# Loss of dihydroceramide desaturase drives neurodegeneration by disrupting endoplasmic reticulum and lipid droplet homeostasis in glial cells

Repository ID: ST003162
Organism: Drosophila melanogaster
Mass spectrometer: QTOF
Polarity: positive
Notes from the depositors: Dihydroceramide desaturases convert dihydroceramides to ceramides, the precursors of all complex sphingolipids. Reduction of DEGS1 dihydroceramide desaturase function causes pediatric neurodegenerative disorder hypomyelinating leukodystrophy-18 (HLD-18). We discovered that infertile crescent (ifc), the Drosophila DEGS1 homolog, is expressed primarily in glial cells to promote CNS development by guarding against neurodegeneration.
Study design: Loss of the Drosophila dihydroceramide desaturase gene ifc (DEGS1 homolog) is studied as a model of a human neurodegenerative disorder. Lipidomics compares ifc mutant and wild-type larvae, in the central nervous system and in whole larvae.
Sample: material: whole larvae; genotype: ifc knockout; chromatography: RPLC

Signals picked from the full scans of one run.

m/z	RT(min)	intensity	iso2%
479.333	3.13	8.5e4	4
155.070	3.13	6.1e4	-
273.170	3.13	4.5e4	3
217.108	3.13	4.5e4	1
145.122	3.13	4.4e4	-
255.159	3.13	3.8e4	3
493.349	3.13	3.7e4	-
89.060	3.13	3.2e4	-
508.384	3.13	3.2e4	6
111.044	3.13	1.9e4	-
494.359	3.13	1.3e4	8
452.323	3.14	6.0e6	4
317.196	3.14	1.2e5	3
163.133	3.14	4.6e4	-
157.086	3.14	2.9e4	-
468.309	3.15	1.2e4	-
356.244	3.16	6.2e5	3
148.060	3.16	1.6e4	-
378.226	3.17	1.8e5	3
733.462	3.17	9.2e4	10
394.199	3.17	7.8e4	10
429.369	3.17	3.9e4	4
84.044	3.17	2.0e4	-
372.312	3.18	2.9e6	3
400.281	3.18	2.2e4	5
471.307	3.18	1.7e4	-
313.238	3.18	1.7e4	5
176.971	3.23	2.5e4	-
371.327	3.28	3.0e4	-
408.296	3.28	1.9e4	4
392.291	3.30	5.3e4	-
300.290	3.33	1.5e4	-
416.338	3.37	7.0e4	5
380.291	3.39	3.6e4	5
468.309	3.40	1.5e5	4
494.325	3.45	9.8e4	5
455.385	3.46	1.5e4	6
840.568	3.47	1.1e4	13
398.327	3.48	1.4e6	4
796.542	3.52	2.2e4	13
752.516	3.58	3.5e4	12
426.262	3.58	2.1e4	4
344.244	3.62	2.5e5	3
366.226	3.62	5.1e4	3
382.199	3.62	1.9e4	11
386.327	3.62	1.5e4	-
134.045	3.62	1.2e4	-
708.489	3.64	5.5e4	13
664.463	3.71	7.7e4	9
494.325	3.72	3.4e5	4
620.437	3.77	9.5e4	8
332.331	3.77	3.3e4	4
442.353	3.79	2.1e4	6
576.411	3.85	1.1e5	6
386.327	3.87	3.1e4	5
431.348	3.88	1.2e4	-
358.260	3.89	3.7e5	3
380.241	3.89	1.5e5	3
520.340	3.89	5.2e4	6
459.380	3.89	5.2e4	6
84.044	3.89	1.7e4	-
148.060	3.89	1.4e4	-
737.492	3.90	5.8e4	11
396.215	3.90	4.8e4	11
402.296	3.90	3.1e4	6
445.364	3.90	1.5e4	6
424.343	3.92	2.3e5	4
532.385	3.92	1.1e5	6
452.278	3.95	4.2e4	4
488.359	4.01	9.1e4	6
444.332	4.09	7.9e4	5
400.306	4.16	5.7e4	5
520.340	4.21	9.0e4	5
356.280	4.23	2.0e4	-
141.113	4.23	1.9e4	-
395.277	4.28	1.3e4	-
384.275	4.33	6.6e4	4
422.230	4.33	1.6e4	10
406.257	4.34	3.4e4	4
485.395	4.34	1.4e4	6
569.302	4.41	1.1e4	9
478.293	4.45	1.7e4	6
284.331	4.47	1.6e4	3
302.306	4.52	1.6e4	-
581.309	4.53	1.5e4	9
400.342	4.55	1.7e4	-
496.340	4.73	1.8e4	6
400.343	4.77	1.4e6	4
457.401	4.77	2.7e5	4
399.359	4.98	2.4e4	-
496.341	5.15	2.4e5	5
522.356	5.19	5.2e4	-
426.359	5.22	7.1e5	4
454.293	5.44	1.1e5	4
289.238	5.46	1.6e4	-
732.547	5.46	1.2e4	12
480.309	5.52	1.6e4	6
688.520	5.56	1.5e4	9
522.356	5.60	1.5e5	5
644.494	5.64	1.7e4	10
